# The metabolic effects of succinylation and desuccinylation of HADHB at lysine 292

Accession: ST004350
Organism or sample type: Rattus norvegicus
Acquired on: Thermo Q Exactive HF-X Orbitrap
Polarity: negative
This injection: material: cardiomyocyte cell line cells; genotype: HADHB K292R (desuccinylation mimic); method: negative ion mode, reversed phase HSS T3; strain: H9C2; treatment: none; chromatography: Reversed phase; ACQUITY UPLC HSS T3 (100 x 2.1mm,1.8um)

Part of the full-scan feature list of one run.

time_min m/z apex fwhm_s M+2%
8.74 134.0464 2.6e7 2 -
8.74 746.5078 1.8e7 5 -
8.74 509.2896 1.6e7 2 -
8.74 309.2782 1.4e7 3 -
8.74 134.8641 1.1e7 4 -
8.74 132.8664 1.1e7 6 -
8.74 483.2739 8.6e6 2 -
8.74 112.9362 8.0e6 7 -
8.74 287.9931 7.6e6 3 -
8.74 774.5444 6.3e6 5 34
8.74 819.5126 6.3e6 3 -
8.76 722.5128 2.6e7 5 18
8.76 480.3102 2.4e7 5 -
8.76 314.9785 1.3e7 3 -
8.76 464.3131 1.0e7 3 -
8.76 201.0241 9.3e6 3 -
8.76 396.9817 8.0e6 2 -
8.76 299.0051 7.0e6 2 -
8.76 316.9774 6.4e6 3 -
8.77 232.9746 9.8e7 6 78
8.77 217.0022 4.0e7 4 -
8.77 236.9696 2.7e7 4 13
8.77 235.9729 1.5e7 3 -
8.77 231.9786 1.4e7 4 -
8.77 325.1849 8.3e6 4 -
8.77 311.1673 6.7e6 5 -
8.77 339.1980 6.6e6 4 -
8.77 230.9786 6.2e6 6 -
8.78 761.5785 2.5e7 6 -
8.78 208.9299 2.2e7 8 35
8.78 89.0234 1.6e7 4 -
8.78 790.5606 1.5e7 5 -
8.78 408.9381 1.0e7 3 -
8.78 135.0299 8.9e6 21 -
8.78 816.5761 8.7e6 4 -
8.78 410.9341 7.1e6 3 -
8.79 128.0344 1.8e7 22 -
8.79 112.0506 1.2e7 28 -
8.79 184.8853 8.2e6 10 -
8.80 88.0393 9.5e6 9 -
8.80 114.0552 7.6e6 25 -
8.82 78.9580 7.5e6 4 -
8.83 87.0078 6.9e6 7 -
8.85 89.0234 2.2e7 4 -
8.88 160.8413 9.2e6 7 -
8.88 87.0078 8.7e6 5 -
8.88 162.8382 8.4e6 18 -
8.92 89.0234 2.3e7 4 -
8.94 116.9276 2.0e8 20 3
8.94 114.9331 1.1e7 19 -
8.94 201.9561 8.7e6 5 -
8.94 158.9379 8.6e6 7 -
8.95 117.9276 2.4e7 21 -
8.95 88.0393 8.4e6 12 -
9.02 181.0086 6.1e6 42 -
9.03 96.9589 2.4e7 48 -
9.05 547.9578 8.2e6 25 -
9.09 87.0078 1.0e7 10 -
9.23 87.0078 1.1e7 4 -
9.24 78.9580 1.9e7 25 -
9.27 87.0078 1.2e7 8 -
9.35 83.0241 8.2e6 7 12
9.55 87.0078 1.2e7 20 -
9.58 89.0234 3.9e7 40 -
9.58 83.0241 8.5e6 14 -
9.68 89.0234 4.0e7 6 -
9.74 89.0234 4.0e7 6 -
